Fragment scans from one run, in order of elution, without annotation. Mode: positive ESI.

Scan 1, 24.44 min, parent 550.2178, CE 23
m/z: 85.0739, 202.2052, 262.7815, 264.8240, 419.9922, 522.7844
Height: 89, 95, 92, 100, 100, 97

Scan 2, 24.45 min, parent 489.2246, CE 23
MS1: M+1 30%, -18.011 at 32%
m/z: 119.8894, 202.0893, 228.9603, 228.9732, 273.9211, 418.9966, 429.7098, 489.2250
Height: 5, 11, 11, 10, 6, 5, 7, 100

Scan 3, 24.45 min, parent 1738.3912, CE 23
m/z: 202.0892, 228.9625, 228.9756, 302.5076, 384.0718, 542.4863, 585.6655, 605.2303, 624.5134, 1432.6943
Height: 51, 100, 32, 29, 30, 30, 31, 29, 30, 32

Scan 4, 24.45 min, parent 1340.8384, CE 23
m/z: 181.7777, 224.7664, 232.8765, 492.5580, 584.2814, 819.8108, 822.9783, 1146.3335, 1159.1851
Height: 91, 92, 100, 90, 90, 89, 94, 96, 95

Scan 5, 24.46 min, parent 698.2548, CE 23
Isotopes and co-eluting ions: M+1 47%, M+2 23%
m/z: 156.9478, 202.0894, 202.1877, 228.9675, 275.3410, 456.0297, 592.9581
Height: 50, 100, 56, 59, 73, 53, 47

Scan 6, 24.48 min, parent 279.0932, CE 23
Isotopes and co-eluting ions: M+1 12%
m/z: 52.9557, 84.0836, 162.9326, 246.9043, 279.0932
Height: 4, 4, 4, 4, 100

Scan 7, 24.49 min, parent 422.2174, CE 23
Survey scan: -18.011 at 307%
m/z: 69.6730, 91.8510, 107.4778, 122.3681, 135.3542, 202.0894, 213.7300, 275.4732
Height: 53, 52, 49, 53, 54, 100, 52, 65

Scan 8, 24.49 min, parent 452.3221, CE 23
m/z: 104.1068, 150.9308, 228.9593, 228.9737, 256.2075, 289.0827
Height: 37, 44, 85, 100, 45, 46

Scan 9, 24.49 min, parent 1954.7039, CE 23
m/z: 161.7670, 202.0892, 205.2762, 211.0654, 474.7615, 741.0959, 899.4141, 1010.8976, 1024.2480, 1039.8129
Height: 48, 100, 48, 46, 57, 47, 49, 48, 54, 51

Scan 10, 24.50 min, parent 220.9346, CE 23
m/z: 61.9332, 82.0150, 90.9767, 202.0776
Height: 19, 20, 75, 100

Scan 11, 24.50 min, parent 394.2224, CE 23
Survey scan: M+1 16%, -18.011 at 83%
m/z: 60.9142, 92.9615, 202.0776
Height: 14, 15, 100

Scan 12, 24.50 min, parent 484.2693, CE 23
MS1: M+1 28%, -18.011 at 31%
m/z: 77.0219, 90.0670, 202.0780, 221.1692, 284.0167, 463.1323, 484.2758
Height: 18, 17, 100, 15, 16, 18, 61

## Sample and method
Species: Homo sapiens
Mass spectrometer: Thermo Orbitrap Exploris 240
Study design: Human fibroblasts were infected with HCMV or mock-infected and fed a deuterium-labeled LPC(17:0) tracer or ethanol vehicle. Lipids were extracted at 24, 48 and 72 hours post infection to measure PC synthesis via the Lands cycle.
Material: cultured fibroblast cells
Strain: HFF-hTERT fibroblasts
Time: 48 hours post infection
Treatment: mock infection
This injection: infection status: Uninfected
Dataset: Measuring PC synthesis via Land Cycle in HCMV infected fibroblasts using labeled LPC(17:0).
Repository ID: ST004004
